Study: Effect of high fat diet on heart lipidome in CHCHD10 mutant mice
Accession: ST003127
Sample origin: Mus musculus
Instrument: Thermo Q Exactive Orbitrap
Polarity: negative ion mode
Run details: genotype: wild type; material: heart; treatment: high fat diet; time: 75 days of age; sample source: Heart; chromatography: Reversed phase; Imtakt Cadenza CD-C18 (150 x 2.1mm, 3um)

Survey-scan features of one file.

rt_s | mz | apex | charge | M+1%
1096 | 822.5695 | 8.5e5 | 1 | 34
1097 | 592.5289 | 3.3e6 | 1 | 45
1097 | 872.5626 | 2.6e6 | 1 | 53
1097 | 863.5654 | 2.2e6 | 1 | 64
1097 | 794.5470 | 1.7e6 | - | -
1097 | 1253.0525 | 8.7e5 | 1 | 77
1098 | 804.5767 | 3.1e8 | 1 | 48
1098 | 1564.1531 | 8.2e6 | 1 | 97
1098 | 744.5540 | 2.6e6 | 1 | 49
1098 | 1279.0683 | 2.2e6 | 1 | 77
1098 | 529.5329 | 2.1e6 | 1 | 33
1098 | 565.5098 | 2.1e6 | 1 | 40
1098 | 643.5263 | 1.3e6 | 1 | 45
1099 | 575.5386 | 6.2e7 | 1 | 38
1099 | 775.5977 | 3.1e7 | 1 | 47
1099 | 774.5449 | 1.3e7 | 1 | 39
1099 | 574.5324 | 3.8e6 | - | -
1099 | 821.5662 | 2.0e6 | - | -
1099 | 1558.1210 | 1.5e6 | 1 | 93
1099 | 1535.1826 | 1.5e6 | 1 | 94
1099 | 715.5717 | 9.1e5 | 1 | 35
1099 | 1588.1483 | 9.1e5 | 1 | 104
1100 | 1585.1974 | 1.2e6 | 1 | 95
1103 | 854.5921 | 4.4e8 | 1 | 52
1103 | 794.5731 | 2.7e6 | 1 | 55
1103 | 871.5815 | 2.1e6 | - | -
1103 | 213.6507 | 1.1e6 | - | -
1104 | 922.5798 | 3.3e6 | 1 | 44
1104 | 844.5636 | 2.4e6 | 1 | 58
1106 | 880.6071 | 6.2e7 | 1 | 54
1106 | 1321.0795 | 1.7e6 | 1 | 72
1107 | 1550.1155 | 3.1e6 | 1 | 102
1107 | 728.5246 | 1.0e6 | 1 | 47
1108 | 889.5815 | 3.7e6 | 1 | 53
1110 | 698.5133 | 7.9e6 | 1 | 44
1110 | 766.5401 | 5.4e6 | 1 | 51
1111 | 760.5295 | 5.5e6 | 1 | 50
1111 | 816.5550 | 3.3e6 | 1 | 48
1111 | 751.5483 | 2.1e6 | 1 | 22
1112 | 790.5399 | 7.2e8 | 1 | 51
1112 | 1582.0849 | 2.8e7 | 1 | 103
1112 | 801.6127 | 4.4e6 | 1 | 44
1112 | 1490.0603 | 8.7e5 | 1 | 100
1112 | 853.5353 | 7.7e5 | - | -
1114 | 858.5265 | 4.3e6 | 1 | 62
1114 | 790.4207 | 8.8e5 | - | -
1115 | 788.5459 | 1.0e7 | 1 | 51
1115 | 724.5295 | 5.4e6 | 1 | 51
1116 | 1576.1320 | 1.7e7 | 1 | 106
1118 | 862.5963 | 3.9e6 | 1 | 59
1118 | 838.5968 | 3.7e6 | 1 | 50
1119 | 775.5499 | 8.6e6 | 1 | 48
1119 | 770.5696 | 3.5e6 | 1 | 55
1120 | 830.5925 | 4.0e8 | 1 | 50
1120 | 820.5633 | 2.6e6 | 1 | 50
1120 | 207.6505 | 9.4e5 | - | -
1121 | 848.5859 | 1.4e6 | - | -
1124 | 892.6091 | 1.5e6 | 1 | 54
1126 | 748.5292 | 5.3e7 | 1 | 49
1126 | 898.5799 | 4.2e6 | 1 | 52
1126 | 847.5816 | 2.6e6 | - | -
1126 | 1534.1219 | 2.2e6 | 1 | 102
1126 | 778.5375 | 1.5e6 | 1 | 50
1127 | 690.5083 | 1.3e6 | 1 | 38
1127 | 816.5172 | 8.9e5 | 1 | 51
1129 | 716.5242 | 1.2e7 | 1 | 46
1129 | 774.5445 | 1.1e7 | - | -
1129 | 1261.8152 | 8.3e5 | 1 | 85
1130 | 1516.0751 | 1.0e6 | 1 | 110
1131 | 906.6235 | 4.1e6 | 1 | 56
1131 | 1552.1320 | 3.2e6 | 1 | 100
1131 | 1251.7953 | 1.3e6 | 1 | 67
1132 | 834.5277 | 6.4e6 | 1 | 51
1132 | 801.5658 | 3.4e6 | 1 | 47
1132 | 840.6115 | 2.4e6 | 1 | 49
1132 | 1558.0827 | 2.2e6 | 1 | 79
1132 | 1484.0706 | 8.6e5 | 1 | 98
1134 | 864.6124 | 1.5e6 | 1 | 52
1134 | 829.5343 | 1.1e6 | 1 | 31
1134 | 767.1005 | 8.8e5 | - | -
1134 | 1556.0645 | 8.1e5 | 1 | 110
1135 | 1534.0854 | 3.6e7 | 1 | 97
1135 | 1235.7999 | 3.1e6 | 1 | 62
1136 | 766.5400 | 6.6e8 | 1 | 49
1136 | 777.6103 | 1.1e6 | 1 | 42
1137 | 880.6076 | 7.1e7 | 1 | 55
1137 | 767.0922 | 9.1e5 | 1 | 48
1138 | 792.5544 | 4.3e7 | 1 | 50
1138 | 1560.0976 | 4.4e6 | 1 | 84
1138 | 764.5261 | 2.3e6 | 1 | 57
1138 | 736.5309 | 1.5e6 | 1 | 49
1141 | 856.6076 | 6.4e7 | 1 | 52
1141 | 1578.1474 | 5.7e6 | 1 | 100
1141 | 762.5437 | 8.7e5 | 1 | 54
1142 | 762.5693 | 1.0e6 | 1 | 42
1144 | 818.5932 | 5.4e6 | 1 | 46
1144 | 788.5808 | 5.0e6 | 1 | 46
1144 | 838.5968 | 4.9e6 | 1 | 54
1144 | 789.6136 | 3.7e6 | 1 | 51
1144 | 1233.7348 | 2.4e6 | 1 | 64
1144 | 924.5964 | 1.2e6 | 1 | 71
1145 | 868.6069 | 2.4e6 | 1 | 48
1147 | 1510.0856 | 2.0e6 | 1 | 105
1147 | 1555.1521 | 8.8e5 | 1 | 43
1149 | 810.5273 | 2.5e6 | 1 | 50
1150 | 742.5403 | 1.5e8 | 1 | 46
1150 | 1486.0854 | 2.7e6 | 1 | 88
1151 | 800.5599 | 4.8e6 | 1 | 50
1151 | 780.5543 | 3.0e6 | 1 | 48
1151 | 1542.0897 | 1.7e6 | 1 | 95
1151 | 572.4823 | 8.6e5 | 1 | 46
1152 | 582.5106 | 2.1e7 | 1 | 39
1152 | 1518.0906 | 8.1e6 | 1 | 97
1152 | 599.5010 | 5.3e6 | 1 | 38
1152 | 1312.0558 | 7.7e5 | 1 | 103
1153 | 774.5449 | 3.4e8 | 1 | 51
1153 | 804.5545 | 2.6e6 | 1 | 46
1154 | 750.5449 | 3.4e7 | 1 | 50
1154 | 1550.0956 | 1.0e7 | 1 | 106
1154 | 842.5324 | 4.9e6 | 1 | 50
1154 | 1526.0954 | 2.2e6 | 1 | 96
1154 | 764.5834 | 1.9e6 | 1 | 42
1154 | 815.6302 | 9.7e5 | 1 | 46
1155 | 790.5943 | 4.2e6 | 1 | 51
1155 | 837.5399 | 7.6e5 | - | -
1159 | 844.6080 | 2.9e6 | 1 | 56
1159 | 840.6134 | 1.8e6 | 1 | 43
1159 | 814.5957 | 1.1e6 | 1 | 43
1160 | 608.5264 | 6.8e6 | 1 | 40
1160 | 625.5165 | 2.7e6 | 1 | 38
1160 | 950.6099 | 9.8e5 | 1 | 60
1161 | 882.6234 | 4.1e7 | 1 | 55
1162 | 1568.1053 | 2.0e6 | 1 | 88
1163 | 818.5701 | 2.1e6 | 1 | 46
1163 | 1209.7354 | 1.3e6 | 1 | 72
1163 | 906.6245 | 1.3e6 | - | -
1165 | 792.5555 | 2.9e8 | 1 | 50
1165 | 1586.1160 | 7.4e6 | 1 | 111
1165 | 1159.7196 | 1.1e6 | 1 | 70
1165 | 1560.1002 | 9.2e5 | 1 | 103
1166 | 855.5511 | 9.0e5 | 1 | 46
1167 | 860.5431 | 5.0e6 | 1 | 50
1167 | 762.5443 | 8.4e5 | 1 | 55
1168 | 1562.1128 | 1.3e6 | 1 | 77
1169 | 768.5552 | 1.9e7 | 1 | 46
1169 | 1249.8161 | 1.1e6 | 1 | 68
1170 | 864.6118 | 7.6e5 | 1 | 42
1173 | 780.5549 | 4.2e6 | 1 | 51
1173 | 1544.1060 | 1.6e6 | 1 | 95
1173 | 1207.7170 | 1.1e6 | 1 | 84
1173 | 674.5130 | 9.7e5 | 1 | 39
1173 | 736.5713 | 7.5e5 | 1 | 49
1174 | 1185.7354 | 7.3e7 | 1 | 71
1175 | 818.5329 | 1.9e6 | 1 | 49
1175 | 1502.0956 | 1.4e6 | 1 | 100
1175 | 962.6785 | 8.2e5 | 1 | 58
1176 | 750.5450 | 1.1e8 | 1 | 48
1176 | 700.5292 | 6.3e6 | 1 | 43
1176 | 1528.1114 | 1.3e6 | 1 | 81
1176 | 844.5465 | 7.6e5 | 1 | 52
1177 | 776.5604 | 5.0e7 | 1 | 49
1177 | 806.5926 | 2.3e7 | 1 | 50
1178 | 1538.1529 | 2.9e6 | 1 | 105
1180 | 772.5851 | 2.1e6 | - | -
1180 | 1564.1684 | 1.8e6 | 1 | 104
1182 | 832.6082 | 2.2e8 | 1 | 51
1182 | 900.5957 | 3.8e6 | 1 | 55
1182 | 849.5973 | 2.2e6 | 1 | 50
1182 | 822.5797 | 1.8e6 | 1 | 63
1183 | 803.6293 | 4.9e7 | 1 | 51
1183 | 1591.2380 | 1.8e6 | 1 | 107
1183 | 773.5873 | 1.0e6 | 1 | 12
1183 | 584.5266 | 8.9e5 | 1 | 35
1183 | 908.6398 | 8.5e5 | 1 | 60
1184 | 871.6160 | 1.1e6 | 1 | 55
1184 | 743.6045 | 9.7e5 | 1 | 56
1184 | 842.5912 | 8.8e5 | 1 | 53
1186 | 1582.1782 | 1.0e6 | 1 | 89
1186 | 756.5557 | 8.8e5 | 1 | 42
1186 | 702.5410 | 7.5e5 | 1 | 49
1188 | 794.5712 | 4.5e7 | 1 | 50
1188 | 855.6601 | 7.8e6 | 1 | 55
1189 | 858.6234 | 3.8e7 | 1 | 51
1189 | 1211.7516 | 3.7e6 | 1 | 74
1189 | 753.5637 | 2.7e6 | 1 | 25
1189 | 818.5709 | 2.3e6 | 1 | 54
1189 | 862.5585 | 1.1e6 | 1 | 53
1190 | 778.5728 | 8.2e6 | 1 | 52
1190 | 788.5614 | 1.8e6 | 1 | 46
1190 | 926.6112 | 1.2e6 | 1 | 56
1191 | 726.5453 | 3.6e7 | 1 | 48
1191 | 829.6453 | 1.1e7 | 1 | 50
1192 | 794.5356 | 1.2e6 | 1 | 49
1192 | 764.5603 | 9.6e5 | 1 | 55
1193 | 596.5265 | 1.4e6 | 1 | 47
1195 | 581.5268 | 2.2e7 | 1 | 40
1195 | 571.4980 | 1.5e6 | 1 | 40
1195 | 649.5144 | 1.2e6 | 1 | 40
1196 | 598.5169 | 8.1e6 | 1 | 37
1198 | 802.5769 | 1.8e6 | 1 | 50
